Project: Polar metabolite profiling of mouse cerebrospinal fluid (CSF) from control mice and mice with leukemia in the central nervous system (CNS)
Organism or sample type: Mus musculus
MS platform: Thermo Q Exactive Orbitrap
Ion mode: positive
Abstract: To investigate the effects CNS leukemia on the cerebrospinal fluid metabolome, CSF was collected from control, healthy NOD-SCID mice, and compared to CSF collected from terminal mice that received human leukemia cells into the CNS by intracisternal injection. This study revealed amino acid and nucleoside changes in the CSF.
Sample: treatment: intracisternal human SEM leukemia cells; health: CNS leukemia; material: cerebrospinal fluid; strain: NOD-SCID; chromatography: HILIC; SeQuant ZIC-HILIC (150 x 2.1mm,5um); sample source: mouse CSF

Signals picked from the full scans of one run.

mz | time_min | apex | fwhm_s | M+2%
176.066 | 10.38 | 1.5e6 | 11 | -
320.108 | 10.38 | 1.2e6 | 13 | -
166.080 | 10.38 | 1.0e6 | 22 | -
278.123 | 10.38 | 7.1e5 | 13 | -
235.056 | 10.38 | 6.5e5 | 22 | -
450.123 | 10.38 | 6.1e5 | 53 | -
341.097 | 10.38 | 4.1e5 | 40 | -
394.133 | 10.38 | 4.1e5 | 73 | -
376.123 | 10.38 | 3.6e5 | 24 | -
256.029 | 10.38 | 2.3e5 | 8 | -
236.123 | 10.40 | 1.9e6 | 14 | -
380.118 | 10.40 | 1.1e6 | 22 | -
233.065 | 10.40 | 6.3e5 | 13 | -
148.054 | 10.40 | 3.2e5 | 16 | -
74.094 | 10.40 | 2.7e5 | 126 | -
286.091 | 10.40 | 2.3e5 | 17 | -
145.060 | 10.40 | 2.1e5 | 19 | -
296.097 | 10.43 | 1.6e6 | 40 | -
326.107 | 10.43 | 1.2e6 | 19 | -
288.071 | 10.43 | 1.0e6 | 24 | -
303.081 | 10.43 | 8.4e5 | 29 | -
410.128 | 10.43 | 8.2e5 | 68 | -
335.107 | 10.43 | 7.9e5 | 33 | -
332.155 | 10.43 | 5.9e5 | 13 | -
215.055 | 10.43 | 5.8e5 | 13 | -
185.111 | 10.43 | 4.8e5 | 49 | -
342.138 | 10.43 | 4.3e5 | 13 | -
446.092 | 10.43 | 3.9e5 | 24 | -
331.064 | 10.43 | 2.8e5 | 10 | -
342.102 | 10.43 | 2.6e5 | 32 | -
345.091 | 10.43 | 2.5e5 | 68 | -
357.092 | 10.43 | 2.4e5 | 13 | -
295.113 | 10.43 | 2.4e5 | 22 | -
197.055 | 10.43 | 2.4e5 | 22 | -
178.071 | 10.45 | 2.4e6 | 38 | -
276.071 | 10.45 | 2.2e6 | 21 | -
348.091 | 10.45 | 1.8e6 | 16 | -
174.039 | 10.45 | 1.5e6 | 14 | -
312.128 | 10.45 | 1.4e6 | 14 | -
322.076 | 10.45 | 1.3e6 | 62 | -
195.076 | 10.45 | 1.2e6 | 43 | -
146.044 | 10.45 | 1.2e6 | 30 | -
130.086 | 10.45 | 9.5e5 | 41 | -
177.065 | 10.45 | 9.4e5 | 21 | -
216.050 | 10.45 | 9.2e5 | 33 | -
392.117 | 10.45 | 8.9e5 | 46 | -
396.112 | 10.45 | 8.9e5 | 73 | -
360.091 | 10.45 | 8.7e5 | 65 | -
173.055 | 10.45 | 8.3e5 | 22 | -
208.081 | 10.45 | 8.3e5 | 35 | -
221.113 | 10.45 | 7.2e5 | 72 | -
262.102 | 10.45 | 7.1e5 | 16 | -
188.055 | 10.45 | 6.4e5 | 40 | -
400.086 | 10.45 | 6.2e5 | 14 | -
285.071 | 10.45 | 6.1e5 | 14 | -
233.026 | 10.45 | 6.1e5 | 11 | -
428.082 | 10.45 | 5.7e5 | 13 | -
113.023 | 10.45 | 5.6e5 | 22 | -
398.128 | 10.45 | 5.5e5 | 29 | -
402.102 | 10.45 | 5.5e5 | 57 | -
299.086 | 10.45 | 5.0e5 | 27 | -
273.071 | 10.45 | 4.8e5 | 19 | -
347.107 | 10.45 | 4.6e5 | 30 | -
342.081 | 10.45 | 4.4e5 | 59 | -
357.080 | 10.45 | 3.4e5 | 45 | -
323.107 | 10.45 | 3.4e5 | 59 | -
452.139 | 10.45 | 3.4e5 | 53 | -
209.076 | 10.45 | 3.3e5 | 6 | -
309.100 | 10.45 | 3.3e5 | 21 | -
170.081 | 10.45 | 3.1e5 | 80 | -
405.112 | 10.45 | 3.0e5 | 67 | -
102.074 | 10.45 | 2.9e5 | 21 | -
351.102 | 10.45 | 2.8e5 | 14 | -
237.079 | 10.45 | 2.8e5 | 30 | -
289.066 | 10.45 | 2.7e5 | 10 | -
387.102 | 10.45 | 2.7e5 | 33 | -
233.084 | 10.45 | 2.7e5 | 32 | -
306.117 | 10.45 | 2.6e5 | 29 | -
281.097 | 10.45 | 2.6e5 | 11 | -
241.081 | 10.45 | 2.6e5 | 29 | -
175.023 | 10.45 | 2.4e5 | 8 | -
405.065 | 10.45 | 2.1e5 | 10 | -
337.087 | 10.48 | 2.4e6 | 17 | -
248.076 | 10.48 | 2.0e6 | 41 | -
206.065 | 10.48 | 1.9e6 | 16 | -
260.196 | 10.48 | 1.8e6 | 19 | -
290.086 | 10.48 | 1.6e6 | 35 | -
235.092 | 10.48 | 1.4e6 | 21 | -
354.102 | 10.48 | 8.5e5 | 49 | -
289.052 | 10.48 | 6.5e5 | 13 | -
436.107 | 10.48 | 5.1e5 | 88 | -
249.059 | 10.48 | 4.5e5 | 10 | -
173.044 | 10.48 | 4.1e5 | 13 | -
224.055 | 10.48 | 3.6e5 | 68 | -
441.035 | 10.48 | 3.2e5 | 10 | -
226.070 | 10.48 | 3.2e5 | 51 | -
300.082 | 10.48 | 3.0e5 | 16 | -
389.118 | 10.48 | 3.0e5 | 22 | -
478.117 | 10.48 | 3.0e5 | 97 | -
85.028 | 10.48 | 2.8e5 | 16 | -
167.045 | 10.48 | 2.6e5 | 24 | -
335.071 | 10.48 | 2.5e5 | 10 | -
313.051 | 10.48 | 2.4e5 | 14 | -
217.081 | 10.51 | 7.6e5 | 17 | -
272.024 | 10.51 | 2.7e5 | 11 | -
447.072 | 10.51 | 2.7e5 | 24 | -
444.134 | 10.51 | 2.6e5 | 24 | -
231.010 | 10.53 | 2.3e6 | 13 | -
261.071 | 10.53 | 1.7e6 | 14 | -
164.055 | 10.53 | 1.7e6 | 13 | -
226.055 | 10.53 | 1.1e6 | 13 | -
375.102 | 10.53 | 3.6e5 | 38 | -
370.075 | 10.53 | 2.7e5 | 78 | -
248.041 | 10.53 | 2.6e5 | 8 | -
291.081 | 10.56 | 1.8e6 | 14 | -
277.138 | 10.56 | 1.4e6 | 14 | -
371.060 | 10.56 | 1.1e6 | 21 | -
151.086 | 10.56 | 7.7e5 | 35 | -
251.040 | 10.56 | 5.8e5 | 11 | -
434.128 | 10.56 | 5.4e5 | 46 | -
439.019 | 10.56 | 5.3e5 | 13 | -
338.118 | 10.56 | 4.9e5 | 38 | -
333.092 | 10.56 | 4.4e5 | 40 | -
340.063 | 10.56 | 4.1e5 | 24 | -
270.060 | 10.56 | 3.8e5 | 54 | -
367.133 | 10.56 | 3.4e5 | 30 | -
113.042 | 10.56 | 3.4e5 | 21 | -
180.065 | 10.56 | 3.3e5 | 46 | -
462.123 | 10.56 | 2.8e5 | 54 | -
152.070 | 10.56 | 2.8e5 | 45 | -
411.052 | 10.56 | 2.6e5 | 10 | -
223.071 | 10.56 | 2.1e5 | 13 | -
403.097 | 10.56 | 2.1e5 | 18 | -
254.065 | 10.59 | 3.6e5 | 45 | -
261.199 | 10.59 | 2.6e5 | 11 | -
171.040 | 10.59 | 2.6e5 | 16 | -
125.107 | 10.59 | 2.5e5 | 392 | -
323.116 | 10.59 | 2.4e5 | 16 | -
140.082 | 10.59 | 2.2e5 | 11 | -
331.112 | 10.59 | 2.0e5 | 22 | -
212.055 | 10.61 | 2.0e6 | 19 | -
307.065 | 10.61 | 4.9e5 | 13 | -
365.068 | 10.61 | 4.4e5 | 16 | -
230.076 | 10.61 | 4.0e5 | 13 | -
230.053 | 10.61 | 3.9e5 | 13 | -
372.091 | 10.61 | 3.6e5 | 124 | -
189.065 | 10.61 | 3.1e5 | 131 | -
449.090 | 10.61 | 2.6e5 | 25 | -
74.098 | 10.61 | 2.6e5 | 21 | -
128.034 | 10.64 | 2.2e6 | 64 | -
206.113 | 10.64 | 9.7e5 | 18 | -
182.044 | 10.64 | 6.9e5 | 22 | -
168.029 | 10.64 | 6.9e5 | 14 | -
393.112 | 10.64 | 6.1e5 | 19 | -
276.154 | 10.64 | 5.5e5 | 10 | -
210.075 | 10.64 | 4.6e5 | 21 | -
194.044 | 10.64 | 4.3e5 | 24 | -
164.008 | 10.64 | 4.3e5 | 13 | -
193.060 | 10.64 | 3.5e5 | 177 | -
283.045 | 10.64 | 3.1e5 | 6 | -
261.107 | 10.64 | 2.9e5 | 10 | -
169.060 | 10.64 | 2.8e5 | 51 | -
120.044 | 10.64 | 2.7e5 | 10 | -
200.111 | 10.64 | 2.7e5 | 32 | -
401.069 | 10.64 | 2.5e5 | 21 | -
178.050 | 10.64 | 2.4e5 | 16 | -
321.128 | 10.64 | 2.3e5 | 22 | -
194.092 | 10.64 | 2.2e5 | 27 | -
201.050 | 10.67 | 1.2e6 | 14 | -
247.128 | 10.67 | 4.7e5 | 10 | -
144.102 | 10.67 | 4.4e5 | 11 | -
219.133 | 10.67 | 4.3e5 | 11 | -
379.086 | 10.67 | 3.6e5 | 24 | -
350.071 | 10.67 | 2.2e5 | 13 | -
279.118 | 10.69 | 2.4e5 | 18 | -
425.091 | 10.69 | 2.0e5 | 16 | -
197.092 | 10.72 | 8.0e5 | 120 | -
263.123 | 10.72 | 7.1e5 | 16 | -
426.123 | 10.72 | 6.0e5 | 53 | -
424.144 | 10.72 | 4.8e5 | 22 | -
480.134 | 10.72 | 4.7e5 | 41 | -
335.096 | 10.72 | 4.6e5 | 40 | -
247.139 | 10.72 | 4.0e5 | 11 | -
367.076 | 10.72 | 3.7e5 | 18 | -
353.107 | 10.72 | 3.6e5 | 45 | -
337.123 | 10.72 | 3.6e5 | 57 | -
431.079 | 10.72 | 3.2e5 | 25 | -
395.128 | 10.72 | 2.5e5 | 21 | -
272.076 | 10.75 | 1.6e6 | 43 | -
391.086 | 10.75 | 1.4e6 | 21 | -
244.044 | 10.75 | 8.6e5 | 25 | -
365.117 | 10.75 | 6.2e5 | 49 | -
316.065 | 10.75 | 5.9e5 | 51 | -
207.061 | 10.75 | 4.0e5 | 35 | -
140.070 | 10.75 | 2.9e5 | 83 | -
434.091 | 10.75 | 1.9e5 | 14 | -
468.133 | 10.77 | 2.9e5 | 88 | -
200.103 | 10.77 | 2.4e5 | 30 | -
460.107 | 10.77 | 2.3e5 | 14 | -
390.102 | 10.80 | 8.7e5 | 54 | -
387.091 | 10.80 | 8.3e5 | 53 | -
356.118 | 10.80 | 7.2e5 | 18 | -
454.154 | 10.80 | 6.2e5 | 21 | -
466.117 | 10.80 | 3.9e5 | 64 | -
333.042 | 10.80 | 3.9e5 | 16 | -
250.055 | 10.80 | 3.2e5 | 18 | -
198.039 | 10.80 | 3.1e5 | 32 | -
253.102 | 10.80 | 2.8e5 | 19 | -
442.155 | 10.80 | 2.4e5 | 13 | -
464.138 | 10.80 | 2.2e5 | 13 | -
126.127 | 10.80 | 1.9e5 | 13 | -
186.123 | 10.80 | 1.8e5 | 13 | -
306.081 | 10.83 | 1.2e6 | 60 | -
328.086 | 10.83 | 1.2e6 | 14 | -
420.112 | 10.83 | 8.7e5 | 62 | -
205.154 | 10.83 | 7.3e5 | 18 | -
335.072 | 10.83 | 7.2e5 | 11 | -
414.102 | 10.83 | 2.8e5 | 38 | -
361.087 | 10.83 | 2.3e5 | 18 | -
266.149 | 10.83 | 2.2e5 | 13 | -
347.071 | 10.85 | 2.3e6 | 18 | 8
319.076 | 10.85 | 7.3e5 | 18 | -
364.086 | 10.85 | 6.1e5 | 65 | -
414.123 | 10.85 | 3.7e5 | 19 | -
268.044 | 10.85 | 3.1e5 | 24 | -
369.054 | 10.85 | 2.5e5 | 11 | -
379.133 | 10.85 | 2.5e5 | 25 | -
392.129 | 10.85 | 2.4e5 | 13 | -
286.091 | 10.85 | 1.8e5 | 13 | -
376.123 | 10.85 | 1.7e5 | 8 | -
152.081 | 10.85 | 1.7e5 | 13 | -
199.107 | 10.88 | 2.4e6 | 54 | -
334.076 | 10.88 | 7.4e5 | 96 | -
432.112 | 10.88 | 5.7e5 | 32 | -
295.084 | 10.88 | 3.2e5 | 45 | -
299.086 | 10.88 | 2.4e5 | 18 | -
333.080 | 10.88 | 2.3e5 | 19 | -
482.113 | 10.88 | 1.9e5 | 11 | -
446.091 | 10.88 | 1.8e5 | 8 | -
340.122 | 10.91 | 5.1e5 | 29 | -
440.139 | 10.91 | 4.9e5 | 38 | -
349.123 | 10.91 | 4.3e5 | 18 | -
383.128 | 10.91 | 3.1e5 | 13 | -
353.118 | 10.91 | 2.8e5 | 57 | -
238.055 | 10.91 | 2.5e5 | 14 | -
74.098 | 10.91 | 2.4e5 | 32 | -
496.128 | 10.91 | 2.4e5 | 65 | -
303.118 | 10.91 | 2.2e5 | 10 | -
408.160 | 10.93 | 7.3e5 | 11 | -
294.117 | 10.93 | 6.4e5 | 19 | -
264.107 | 10.93 | 5.5e5 | 19 | -
412.108 | 10.93 | 4.3e5 | 35 | -
203.055 | 10.93 | 2.1e5 | 22 | -
318.092 | 10.96 | 2.5e6 | 14 | -
387.054 | 10.96 | 1.1e6 | 24 | -
385.085 | 10.96 | 8.3e5 | 14 | -
183.040 | 10.96 | 3.1e5 | 25 | -
360.053 | 10.96 | 2.3e5 | 19 | -
512.160 | 10.96 | 2.2e5 | 6 | -
348.055 | 10.99 | 7.6e5 | 18 | -
246.060 | 11.01 | 2.2e6 | 19 | -
245.112 | 11.01 | 1.7e6 | 6 | -
309.128 | 11.01 | 1.2e6 | 13 | -
249.107 | 11.01 | 1.2e6 | 13 | -
489.084 | 11.01 | 3.4e5 | 14 | -
340.113 | 11.01 | 1.8e5 | 11 | -
261.071 | 11.04 | 2.1e6 | 14 | -
260.076 | 11.04 | 1.5e6 | 59 | -
161.055 | 11.04 | 8.5e5 | 25 | -
249.060 | 11.04 | 7.2e5 | 14 | -
228.050 | 11.04 | 7.1e5 | 30 | -
408.112 | 11.04 | 7.0e5 | 70 | -
484.129 | 11.04 | 4.9e5 | 21 | -
324.128 | 11.04 | 3.7e5 | 35 | -
301.065 | 11.04 | 2.9e5 | 35 | -
508.128 | 11.04 | 2.1e5 | 37 | -
167.045 | 11.04 | 2.1e5 | 83 | -
251.095 | 11.04 | 1.9e5 | 8 | -
266.065 | 11.04 | 1.7e5 | 13 | -
282.081 | 11.06 | 1.8e6 | 16 | -
324.091 | 11.06 | 1.5e6 | 60 | -
338.071 | 11.06 | 1.3e6 | 32 | -
252.992 | 11.06 | 1.1e6 | 13 | -
310.076 | 11.06 | 1.0e6 | 41 | -
304.065 | 11.06 | 1.0e6 | 30 | -
234.060 | 11.06 | 9.9e5 | 21 | -
219.049 | 11.06 | 6.2e5 | 18 | -
406.097 | 11.06 | 6.1e5 | 60 | -
298.055 | 11.06 | 5.5e5 | 16 | -
307.076 | 11.06 | 5.5e5 | 27 | -
351.102 | 11.06 | 4.7e5 | 25 | -
448.106 | 11.06 | 3.5e5 | 29 | -
381.112 | 11.06 | 3.4e5 | 38 | -
377.070 | 11.06 | 2.5e5 | 51 | -
210.039 | 11.06 | 2.5e5 | 32 | -
277.074 | 11.06 | 2.2e5 | 10 | -
309.092 | 11.06 | 2.2e5 | 13 | -
363.091 | 11.06 | 2.0e5 | 18 | -
440.103 | 11.06 | 2.0e5 | 19 | -
214.034 | 11.06 | 1.6e5 | 6 | -
340.086 | 11.09 | 2.5e6 | 24 | -
358.133 | 11.09 | 2.4e6 | 17 | -
442.062 | 11.09 | 1.6e6 | 27 | -
277.054 | 11.09 | 1.5e6 | 14 | -
222.060 | 11.09 | 8.4e5 | 19 | -
231.049 | 11.09 | 7.2e5 | 14 | -
292.065 | 11.09 | 7.0e5 | 48 | -
165.051 | 11.09 | 6.6e5 | 30 | -
376.086 | 11.09 | 6.0e5 | 76 | -
175.071 | 11.09 | 5.2e5 | 11 | -
388.085 | 11.09 | 5.2e5 | 73 | -
308.060 | 11.09 | 4.5e5 | 16 | -
185.044 | 11.09 | 4.5e5 | 16 | -
441.065 | 11.09 | 4.3e5 | 27 | -
259.044 | 11.09 | 4.0e5 | 57 | -
342.102 | 11.09 | 3.7e5 | 33 | -
404.081 | 11.09 | 3.7e5 | 37 | -
313.051 | 11.09 | 3.6e5 | 18 | -
262.055 | 11.09 | 3.5e5 | 49 | -
231.060 | 11.09 | 3.4e5 | 16 | -
476.032 | 11.09 | 3.3e5 | 14 | -
393.101 | 11.09 | 3.1e5 | 16 | -
422.091 | 11.09 | 3.0e5 | 32 | -
454.997 | 11.09 | 2.9e5 | 21 | -
460.107 | 11.09 | 2.8e5 | 22 | -
237.079 | 11.09 | 2.7e5 | 13 | -
562.155 | 11.09 | 2.5e5 | 6 | -
464.101 | 11.09 | 2.5e5 | 62 | -
405.065 | 11.09 | 2.3e5 | 19 | -
349.086 | 11.09 | 2.3e5 | 14 | -
416.081 | 11.09 | 2.3e5 | 102 | -
167.034 | 11.09 | 2.3e5 | 19 | -
401.069 | 11.09 | 2.3e5 | 25 | -
349.075 | 11.09 | 2.1e5 | 14 | -
145.069 | 11.09 | 2.1e5 | 99 | -
169.060 | 11.09 | 2.0e5 | 22 | -
421.107 | 11.09 | 2.0e5 | 8 | -
428.080 | 11.09 | 1.9e5 | 18 | -
194.044 | 11.09 | 1.5e5 | 13 | -
226.055 | 11.12 | 2.4e6 | 18 | -
231.010 | 11.12 | 2.2e6 | 14 | -
339.102 | 11.12 | 1.6e6 | 16 | -
295.065 | 11.12 | 1.1e6 | 14 | -
312.091 | 11.12 | 1.0e6 | 16 | -
366.085 | 11.12 | 8.9e5 | 21 | -
274.055 | 11.12 | 8.6e5 | 25 | -
258.060 | 11.12 | 8.1e5 | 81 | -
198.027 | 11.12 | 8.0e5 | 11 | -
181.008 | 11.12 | 7.1e5 | 11 | -
171.040 | 11.12 | 7.0e5 | 14 | -
352.086 | 11.12 | 6.9e5 | 76 | -
200.040 | 11.12 | 6.9e5 | 24 | -
319.063 | 11.12 | 6.1e5 | 18 | -
297.021 | 11.12 | 4.9e5 | 18 | -
213.039 | 11.12 | 4.3e5 | 16 | -
447.017 | 11.12 | 4.2e5 | 27 | -
286.055 | 11.12 | 4.2e5 | 22 | -
370.096 | 11.12 | 3.5e5 | 65 | -
351.031 | 11.12 | 3.5e5 | 11 | -
115.039 | 11.12 | 3.4e5 | 65 | -
295.112 | 11.12 | 3.3e5 | 16 | -
259.092 | 11.12 | 3.0e5 | 19 | -
442.118 | 11.12 | 2.5e5 | 83 | -
245.028 | 11.12 | 2.4e5 | 24 | -
437.091 | 11.12 | 2.3e5 | 29 | -
392.080 | 11.12 | 2.2e5 | 24 | -
84.064 | 11.12 | 2.1e5 | 106 | -
244.081 | 11.12 | 2.1e5 | 43 | -
216.017 | 11.12 | 1.9e5 | 18 | -
398.070 | 11.12 | 1.8e5 | 18 | -
378.102 | 11.14 | 1.1e6 | 68 | -
354.082 | 11.14 | 6.5e5 | 38 | -
320.060 | 11.14 | 6.2e5 | 40 | -
305.047 | 11.14 | 5.8e5 | 13 | -
279.070 | 11.14 | 5.2e5 | 19 | -
257.028 | 11.14 | 4.8e5 | 19 | -
141.018 | 11.14 | 4.7e5 | 14 | -
346.076 | 11.14 | 4.5e5 | 92 | -
300.091 | 11.14 | 3.2e5 | 14 | -
439.019 | 11.14 | 2.8e5 | 10 | -
482.112 | 11.14 | 2.1e5 | 13 | -
386.070 | 11.14 | 2.1e5 | 24 | -
155.033 | 11.14 | 1.8e5 | 11 | -
180.050 | 11.20 | 2.1e6 | 13 | -
338.107 | 11.20 | 1.9e6 | 22 | -
320.096 | 11.20 | 1.2e6 | 64 | -
252.071 | 11.20 | 5.2e5 | 29 | -
241.066 | 11.20 | 5.1e5 | 29 | -
317.048 | 11.20 | 4.6e5 | 18 | -
476.101 | 11.20 | 3.6e5 | 16 | -
259.055 | 11.20 | 3.6e5 | 18 | -
311.107 | 11.20 | 3.1e5 | 14 | -
261.060 | 11.20 | 3.0e5 | 45 | -
456.134 | 11.20 | 2.5e5 | 56 | -
208.060 | 11.20 | 2.1e5 | 30 | -
328.086 | 11.22 | 8.8e5 | 19 | -
268.065 | 11.22 | 3.6e5 | 14 | -
361.075 | 11.22 | 2.6e5 | 48 | -
205.118 | 11.25 | 2.4e5 | 8 | -
267.118 | 11.25 | 2.3e5 | 32 | -
